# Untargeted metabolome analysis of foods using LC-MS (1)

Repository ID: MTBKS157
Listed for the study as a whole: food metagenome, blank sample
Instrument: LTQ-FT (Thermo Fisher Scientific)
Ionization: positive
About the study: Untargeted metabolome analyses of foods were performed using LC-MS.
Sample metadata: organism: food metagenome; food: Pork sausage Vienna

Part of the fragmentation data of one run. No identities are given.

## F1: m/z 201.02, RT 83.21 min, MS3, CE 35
mz = [171.0025, 173.0290, 142.9319, 158.8748, 114.7947, 117.0548];
int = [10000, 5103, 3535, 2271, 1124, 552];

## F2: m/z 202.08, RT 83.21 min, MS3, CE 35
mz = [172.0528, 174.0737, 144.0607, 143.1454, 171.0467, 115.8218, 173.1707, 159.9954];
int = [10000, 6416, 5303, 1669, 1453, 1292, 742, 738];

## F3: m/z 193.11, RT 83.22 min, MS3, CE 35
mz = [165.0266, 133.0181, 135.0343, 137.0879, 105.0470, 160.9794, 149.9884, 118.0933, 178.1967, 174.8967];
int = [10000, 4868, 2678, 2588, 2194, 2136, 1432, 680, 569, 565];

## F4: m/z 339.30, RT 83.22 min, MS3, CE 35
mz = [321.4174, 245.1159, 189.1088, 247.2224, 297.3472];
int = [10000, 739, 605, 517, 470];

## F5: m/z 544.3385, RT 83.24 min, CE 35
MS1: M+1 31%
mz = [526.4681, 183.9756];
int = [10000, 6514];

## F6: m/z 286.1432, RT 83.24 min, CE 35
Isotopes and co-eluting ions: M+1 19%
mz = [201.0159];
int = [10000];

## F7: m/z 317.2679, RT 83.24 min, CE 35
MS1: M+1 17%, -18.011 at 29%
mz = [299.1793, 281.1829, 289.2738, 300.2632, 301.9966, 244.8624, 274.2751, 231.1925, 287.3518, 296.3456];
int = [10000, 5728, 1268, 1163, 942, 836, 789, 638, 570, 504];

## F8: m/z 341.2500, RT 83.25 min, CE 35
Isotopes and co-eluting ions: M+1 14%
mz = [323.3197, 146.9781];
int = [10000, 437];

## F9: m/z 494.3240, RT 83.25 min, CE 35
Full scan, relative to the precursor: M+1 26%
mz = [476.3917, 184.1544, 421.2293];
int = [10000, 952, 411];

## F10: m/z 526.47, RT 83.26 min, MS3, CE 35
mz = [180.9308, 171.2632, 173.0889, 269.2132, 389.5356, 275.0770, 203.2948];
int = [10000, 4053, 3579, 3228, 1995, 1765, 1099];

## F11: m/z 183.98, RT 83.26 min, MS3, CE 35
mz = [85.9569, 124.9248, 59.7355];
int = [10000, 7119, 881];

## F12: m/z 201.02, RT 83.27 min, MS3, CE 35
mz = [171.0466, 142.9408, 173.0535, 159.0464, 114.9038];
int = [10000, 5405, 4243, 1766, 1587];

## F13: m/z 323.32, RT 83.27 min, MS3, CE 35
mz = [305.2651, 247.2508, 245.4574, 197.1304, 287.2393, 171.1272, 135.0174, 121.0265, 149.1433, 205.5800];
int = [10000, 5005, 4451, 2239, 2047, 1644, 1641, 1587, 1447, 1312];

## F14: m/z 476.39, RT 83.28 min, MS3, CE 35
mz = [417.3746, 163.0297];
int = [10000, 424];

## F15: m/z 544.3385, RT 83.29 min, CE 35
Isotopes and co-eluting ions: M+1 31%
mz = [526.3792, 183.9825];
int = [10000, 6460];

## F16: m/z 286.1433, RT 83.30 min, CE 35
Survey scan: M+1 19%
mz = [200.9970];
int = [10000];

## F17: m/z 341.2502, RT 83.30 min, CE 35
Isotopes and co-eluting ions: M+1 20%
mz = [323.2784, 247.2180];
int = [10000, 424];

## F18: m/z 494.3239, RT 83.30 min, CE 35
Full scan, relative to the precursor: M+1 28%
mz = [476.3903, 184.0614];
int = [10000, 1213];

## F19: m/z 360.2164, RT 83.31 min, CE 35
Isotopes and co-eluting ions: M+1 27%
mz = [342.2408, 215.0060, 251.3058, 135.1247, 275.1025, 220.1852, 192.9825, 343.3036, 177.0221, 238.0811];
int = [10000, 1884, 1205, 1064, 883, 716, 646, 626, 559, 532];

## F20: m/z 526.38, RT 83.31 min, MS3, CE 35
mz = [181.0047, 467.3314, 397.3354, 141.4321, 166.1222, 185.0444, 203.1006, 191.0847, 199.2266, 269.6690];
int = [10000, 5518, 4280, 4077, 2964, 2651, 2522, 2367, 1881, 1749];

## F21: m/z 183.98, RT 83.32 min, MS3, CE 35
mz = [86.0047, 125.0862, 166.2471, 75.9513, 59.9697];
int = [10000, 5972, 2222, 2214, 977];

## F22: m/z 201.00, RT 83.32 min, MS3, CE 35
mz = [170.9695, 142.9611, 172.8665, 114.8910, 158.9541];
int = [10000, 7114, 6270, 2357, 898];

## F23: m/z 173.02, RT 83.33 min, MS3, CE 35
mz = [142.9995, 114.9809];
int = [10000, 6162];

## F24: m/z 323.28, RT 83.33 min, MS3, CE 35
mz = [305.2743, 247.1677, 183.1241, 245.2705, 295.1763, 223.0766, 287.2476, 253.2254, 197.0672, 134.9941];
int = [10000, 2385, 2059, 1984, 1482, 1442, 1030, 987, 933, 863];

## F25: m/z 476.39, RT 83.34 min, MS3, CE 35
mz = [417.2397, 162.9768];
int = [10000, 431];

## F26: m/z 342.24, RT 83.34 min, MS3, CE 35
mz = [220.1641, 257.1064, 215.2377, 134.9744, 154.0738, 227.3716, 324.4621, 107.0380, 312.4620, 239.2904];
int = [10000, 3569, 2600, 2157, 1691, 1622, 1443, 1188, 1183, 1131];

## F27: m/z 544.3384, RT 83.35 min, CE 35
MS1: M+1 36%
mz = [526.4924, 184.0533];
int = [10000, 6655];

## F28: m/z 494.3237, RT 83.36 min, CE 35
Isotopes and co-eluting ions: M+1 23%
mz = [476.4347, 184.0121];
int = [10000, 1410];

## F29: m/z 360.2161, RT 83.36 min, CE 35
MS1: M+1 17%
mz = [342.2186, 341.2228, 275.1714, 111.9039, 135.0663, 257.0443, 251.2166, 215.0856, 220.2121, 249.0939];
int = [10000, 3582, 2571, 2078, 1207, 778, 756, 743, 557, 448];

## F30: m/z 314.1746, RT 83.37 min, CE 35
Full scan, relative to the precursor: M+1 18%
mz = [229.0403, 187.1149, 211.1372, 192.0537, 185.0817, 231.0894, 201.0988, 112.0415, 140.0907, 199.0348];
int = [10000, 2058, 1945, 1915, 1074, 951, 757, 523, 474, 439];

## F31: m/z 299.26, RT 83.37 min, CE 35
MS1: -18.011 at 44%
mz = [281.2313, 228.0307, 263.2871, 290.6944, 226.9789];
int = [10000, 1122, 959, 831, 515];

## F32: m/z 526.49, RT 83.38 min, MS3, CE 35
mz = [181.0343, 467.3607, 462.4153, 269.3222, 174.9467, 287.0931, 203.3138, 235.5194, 482.6231, 512.0194];
int = [10000, 4312, 1926, 1772, 1644, 1559, 1327, 1144, 1051, 834];

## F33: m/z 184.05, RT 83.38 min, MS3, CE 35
mz = [86.0045, 124.9063, 59.9604, 166.0637];
int = [10000, 8301, 1605, 1487];

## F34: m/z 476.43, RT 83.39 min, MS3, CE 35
mz = [417.3611, 162.9251];
int = [10000, 407];

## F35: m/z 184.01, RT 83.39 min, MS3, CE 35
mz = [86.0506, 124.9650, 166.2120];
int = [10000, 3813, 1539];

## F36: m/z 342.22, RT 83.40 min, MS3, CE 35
mz = [135.0117, 220.1416, 324.3496, 257.2072, 215.1725, 233.1164, 119.1135, 252.3256, 247.4992, 161.2835];
int = [10000, 8286, 5601, 3269, 2062, 2006, 1630, 1598, 1576, 1492];

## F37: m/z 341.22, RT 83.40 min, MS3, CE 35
mz = [135.0876, 144.9595, 251.0753, 184.9303, 247.3884];
int = [10000, 5801, 5073, 3184, 1813];

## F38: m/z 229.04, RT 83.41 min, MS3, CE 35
mz = [201.1158, 199.0789, 211.1170, 170.9658, 173.0027, 187.1639, 181.0193];
int = [10000, 4404, 4246, 1866, 1587, 950, 719];

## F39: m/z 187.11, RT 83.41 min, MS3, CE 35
mz = [156.9400];
int = [10000];

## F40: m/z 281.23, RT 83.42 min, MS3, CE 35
mz = [263.2931, 253.0535, 245.4106, 110.7831, 152.9593, 242.0729, 163.0347, 238.9474, 224.9459, 264.4008];
int = [10000, 4172, 2610, 2493, 2419, 2218, 1862, 936, 904, 884];

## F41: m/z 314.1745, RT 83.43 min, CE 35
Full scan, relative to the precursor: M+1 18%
mz = [229.0533, 192.1497, 187.1057, 211.0573, 185.0704, 201.0622, 228.0211, 112.0090, 231.1270, 140.0714];
int = [10000, 3115, 2815, 2642, 1512, 1099, 1033, 966, 731, 550];

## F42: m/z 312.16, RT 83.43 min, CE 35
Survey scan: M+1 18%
mz = [227.0269];
int = [10000];

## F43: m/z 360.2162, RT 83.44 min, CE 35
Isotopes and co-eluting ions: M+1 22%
mz = [342.2023, 275.2003, 112.0650, 135.0368, 353.8684, 215.1407, 329.2312];
int = [10000, 1748, 1705, 1208, 557, 548, 405];

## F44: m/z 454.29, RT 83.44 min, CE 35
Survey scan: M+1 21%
mz = [313.3559, 436.1521];
int = [10000, 1163];

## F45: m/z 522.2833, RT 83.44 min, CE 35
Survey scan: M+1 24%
mz = [337.2640, 504.3071, 503.5449];
int = [10000, 1592, 462];

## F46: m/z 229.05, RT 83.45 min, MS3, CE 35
mz = [201.1213, 199.1015, 211.0962, 171.0793, 173.0688, 187.1433, 181.0892, 185.0081];
int = [10000, 4326, 3989, 2549, 1816, 1647, 1143, 671];

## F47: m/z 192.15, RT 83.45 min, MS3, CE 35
mz = [112.0286, 84.0546];
int = [10000, 1364];

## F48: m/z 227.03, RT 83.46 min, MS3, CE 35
mz = [199.1105, 197.0492, 169.0504, 209.0699];
int = [10000, 6191, 3223, 709];

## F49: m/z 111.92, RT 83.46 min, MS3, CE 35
mz = [68.8869, 84.0359, 69.9308, 90.6189];
int = [10000, 2695, 1345, 739];

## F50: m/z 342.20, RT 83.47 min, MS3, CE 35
mz = [257.0464, 215.1213, 220.2732, 134.9790, 324.4101, 175.0883, 252.3244, 213.1971, 230.9196, 239.0828];
int = [10000, 5879, 4973, 3638, 2183, 1700, 1683, 1483, 1260, 1207];

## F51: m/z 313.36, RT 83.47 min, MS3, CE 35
mz = [257.3070, 239.1267, 94.9178, 96.9587, 108.9633, 157.1884, 151.2749, 123.0109, 187.0742, 99.1020];
int = [10000, 5391, 3811, 1963, 1410, 1171, 981, 916, 690, 653];

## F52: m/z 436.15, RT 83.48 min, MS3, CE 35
mz = [393.1811, 418.3179, 417.1049, 327.4200, 306.3107, 256.9029];
int = [10000, 7173, 3088, 1094, 973, 715];

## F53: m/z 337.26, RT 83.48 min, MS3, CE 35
mz = [263.2598, 120.8766, 175.1120, 245.1290, 189.0361, 163.1111, 109.0862, 134.9781, 136.9510, 161.1632];
int = [10000, 5962, 5439, 4355, 3611, 3101, 2483, 2338, 2307, 2109];

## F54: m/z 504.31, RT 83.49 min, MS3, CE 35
mz = [263.2707, 245.3218, 417.0758, 476.4246, 444.3985, 332.3918, 333.1695, 458.5135, 486.6859, 378.1232];
int = [10000, 2822, 2456, 1245, 736, 667, 617, 498, 482, 433];

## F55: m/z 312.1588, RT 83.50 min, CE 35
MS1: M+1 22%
mz = [227.0338];
int = [10000];

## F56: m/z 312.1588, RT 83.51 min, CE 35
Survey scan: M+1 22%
mz = [229.0598, 192.1505, 211.1148, 228.0774, 187.0653, 201.0218, 185.0696, 227.0500, 231.0836, 112.0256];
int = [10000, 2600, 2281, 2253, 2185, 1826, 1440, 862, 717, 662];

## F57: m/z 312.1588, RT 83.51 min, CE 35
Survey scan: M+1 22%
mz = [228.1425, 227.0678, 112.0636];
int = [10000, 9507, 644];

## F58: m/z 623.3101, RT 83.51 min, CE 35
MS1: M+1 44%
mz = [312.1428, 226.9818, 604.7729];
int = [10000, 1555, 814];

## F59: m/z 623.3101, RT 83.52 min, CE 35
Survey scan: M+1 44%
mz = [312.2029, 313.3332, 314.2604, 607.3885, 593.2260, 227.0929, 565.2358, 581.4700, 473.7094, 539.3570];
int = [10000, 2247, 2078, 1799, 1583, 1096, 884, 743, 716, 547];

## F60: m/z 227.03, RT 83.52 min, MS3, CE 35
mz = [199.0310, 196.9752, 169.0872, 209.0738];
int = [10000, 5884, 3059, 721];

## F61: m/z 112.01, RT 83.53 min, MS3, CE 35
mz = [68.8247];
int = [10000];

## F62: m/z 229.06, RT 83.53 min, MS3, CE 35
mz = [200.9887, 199.1049, 211.0384, 170.9876, 173.0969, 187.0102, 180.9725, 135.0915, 185.0664];
int = [10000, 5220, 4045, 2480, 2292, 1866, 1747, 693, 595];

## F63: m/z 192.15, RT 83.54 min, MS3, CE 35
mz = [111.9259, 84.0186];
int = [10000, 1714];

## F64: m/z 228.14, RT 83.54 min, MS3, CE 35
mz = [200.1206, 198.0247, 170.0508, 199.0579, 210.1863, 168.9300, 197.0296, 141.9448];
int = [10000, 6484, 3066, 751, 627, 534, 425, 404];

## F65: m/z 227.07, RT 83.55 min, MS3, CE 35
mz = [199.1252, 197.0422, 168.9640];
int = [10000, 6421, 2849];

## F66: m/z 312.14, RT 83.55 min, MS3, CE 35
mz = [227.1083, 112.0088];
int = [10000, 493];

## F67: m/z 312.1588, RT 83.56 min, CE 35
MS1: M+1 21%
mz = [227.0303];
int = [10000];

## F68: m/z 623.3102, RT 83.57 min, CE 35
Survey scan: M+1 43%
mz = [312.1890, 227.0984];
int = [10000, 1613];

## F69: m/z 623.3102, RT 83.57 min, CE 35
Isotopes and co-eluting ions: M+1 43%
mz = [312.1651, 314.1533, 227.0475, 313.2131, 583.7363, 199.0360, 197.0494];
int = [10000, 2004, 1343, 747, 526, 519, 465];

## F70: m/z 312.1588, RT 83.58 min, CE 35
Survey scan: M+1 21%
mz = [228.0869, 227.0442, 112.0247];
int = [10000, 9009, 709];

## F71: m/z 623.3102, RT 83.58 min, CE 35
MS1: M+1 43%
mz = [312.2706, 313.2289, 227.1081, 572.3808, 606.3821, 328.1265, 563.4799, 466.8174, 490.2510];
int = [10000, 3318, 2063, 675, 544, 543, 489, 457, 419];

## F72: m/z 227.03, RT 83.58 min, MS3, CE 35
mz = [199.0476, 197.0564, 168.9804, 209.0246];
int = [10000, 5669, 2957, 569];

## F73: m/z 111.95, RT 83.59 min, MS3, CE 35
mz = [68.8906, 83.9830];
int = [10000, 1183];

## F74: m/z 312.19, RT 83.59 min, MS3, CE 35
mz = [227.0630, 111.9355];
int = [10000, 562];

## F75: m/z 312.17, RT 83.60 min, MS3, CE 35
mz = [227.0712];
int = [10000];

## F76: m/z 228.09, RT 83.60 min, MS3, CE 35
mz = [200.0431, 197.9412, 170.0134, 199.2370, 210.0471];
int = [10000, 6016, 2262, 1316, 425];

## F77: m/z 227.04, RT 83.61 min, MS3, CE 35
mz = [199.0721, 197.0612, 169.0262, 209.0735];
int = [10000, 6948, 3137, 759];

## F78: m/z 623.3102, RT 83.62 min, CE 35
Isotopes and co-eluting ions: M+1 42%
mz = [312.2036, 227.0186];
int = [10000, 1729];

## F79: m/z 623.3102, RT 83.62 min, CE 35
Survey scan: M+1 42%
mz = [312.1693, 313.1439, 226.9626, 314.2487, 228.0492];
int = [10000, 4604, 1501, 938, 544];

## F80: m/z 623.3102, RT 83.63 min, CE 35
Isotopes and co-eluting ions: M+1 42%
mz = [312.2018, 313.2311, 227.0340, 605.7331];
int = [10000, 4041, 1395, 688];

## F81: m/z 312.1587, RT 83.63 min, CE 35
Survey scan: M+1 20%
mz = [228.0610, 227.0314, 111.9549];
int = [10000, 8257, 523];

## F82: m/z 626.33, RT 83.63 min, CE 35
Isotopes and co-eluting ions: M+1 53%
mz = [312.1489, 313.2224, 227.0218, 593.2396, 314.0926, 193.1391, 318.0717, 327.1045, 607.4481, 581.4985];
int = [10000, 7695, 3633, 946, 934, 692, 667, 660, 655, 585];

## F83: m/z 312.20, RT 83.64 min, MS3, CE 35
mz = [227.0943];
int = [10000];

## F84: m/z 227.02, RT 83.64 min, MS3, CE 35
mz = [199.0785, 197.0337, 169.0344];
int = [10000, 6816, 4932];

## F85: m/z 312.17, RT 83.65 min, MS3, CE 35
mz = [227.1335];
int = [10000];

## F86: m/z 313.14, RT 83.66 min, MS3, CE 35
mz = [228.1660, 227.0679, 199.0984, 295.1702, 170.0145, 111.9774];
int = [10000, 6270, 1087, 643, 491, 445];

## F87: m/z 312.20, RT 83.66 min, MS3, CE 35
mz = [227.0596, 112.1864];
int = [10000, 458];

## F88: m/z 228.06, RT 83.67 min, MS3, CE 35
mz = [200.0153, 198.0224, 169.9713, 199.3295, 197.0267, 210.0441, 169.0627];
int = [10000, 6221, 2632, 1603, 821, 684, 664];

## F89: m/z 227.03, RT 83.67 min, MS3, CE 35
mz = [199.0852, 197.0131, 168.9694, 209.1226];
int = [10000, 7012, 2971, 612];

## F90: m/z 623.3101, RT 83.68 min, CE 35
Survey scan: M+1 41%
mz = [312.1973, 313.3022, 226.9729, 470.0262, 468.4869, 382.4695, 466.9474, 442.6833];
int = [10000, 4377, 1340, 986, 605, 508, 455, 444];

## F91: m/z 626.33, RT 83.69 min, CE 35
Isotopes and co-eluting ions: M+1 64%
mz = [312.2429, 313.2144, 226.9933, 315.3237, 314.1512, 228.1470, 608.1078, 509.6140, 340.9578, 617.1253];
int = [10000, 6074, 4648, 3425, 2146, 1710, 919, 558, 431, 409];

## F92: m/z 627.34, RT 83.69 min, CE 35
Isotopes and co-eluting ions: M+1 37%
mz = [314.1888, 313.2146, 312.2365];
int = [10000, 1379, 764];

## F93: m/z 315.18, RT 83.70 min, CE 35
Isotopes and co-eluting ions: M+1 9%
mz = [201.0945, 229.0588, 112.0062, 230.1565, 202.0410, 192.1413, 160.9625, 187.1008, 112.9393, 228.2807];
int = [10000, 8589, 5669, 5625, 5176, 3413, 2180, 1567, 1213, 1182];

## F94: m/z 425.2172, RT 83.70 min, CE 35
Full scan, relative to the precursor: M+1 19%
mz = [312.1811, 406.3073, 407.3195, 270.2914];
int = [10000, 2888, 1367, 838];

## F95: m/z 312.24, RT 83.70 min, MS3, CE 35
mz = [227.1186];
int = [10000];

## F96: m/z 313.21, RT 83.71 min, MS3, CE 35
mz = [228.1321, 227.0826];
int = [10000, 2472];

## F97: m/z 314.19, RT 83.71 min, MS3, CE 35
mz = [201.1291, 229.1239, 111.9643, 192.1139, 161.0718, 173.0215, 134.9878, 228.1217, 211.1331, 164.2317];
int = [10000, 9512, 3967, 2932, 1588, 1378, 1331, 839, 745, 547];

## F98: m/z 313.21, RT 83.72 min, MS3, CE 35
mz = [228.1508, 227.2880, 138.1153];
int = [10000, 4956, 418];

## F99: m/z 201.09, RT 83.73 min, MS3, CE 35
mz = [171.0832, 172.9534, 135.0903, 76.9631, 142.8826, 123.0434, 78.9495, 159.1001];
int = [10000, 5850, 2964, 1516, 1482, 778, 756, 678];

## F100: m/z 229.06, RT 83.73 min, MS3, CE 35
mz = [201.1598, 198.9764, 210.9928, 187.0401, 171.0237, 160.9161, 181.1068, 151.0620, 172.9648, 199.9128];
int = [10000, 9590, 4294, 2269, 2019, 1743, 1313, 615, 558, 475];
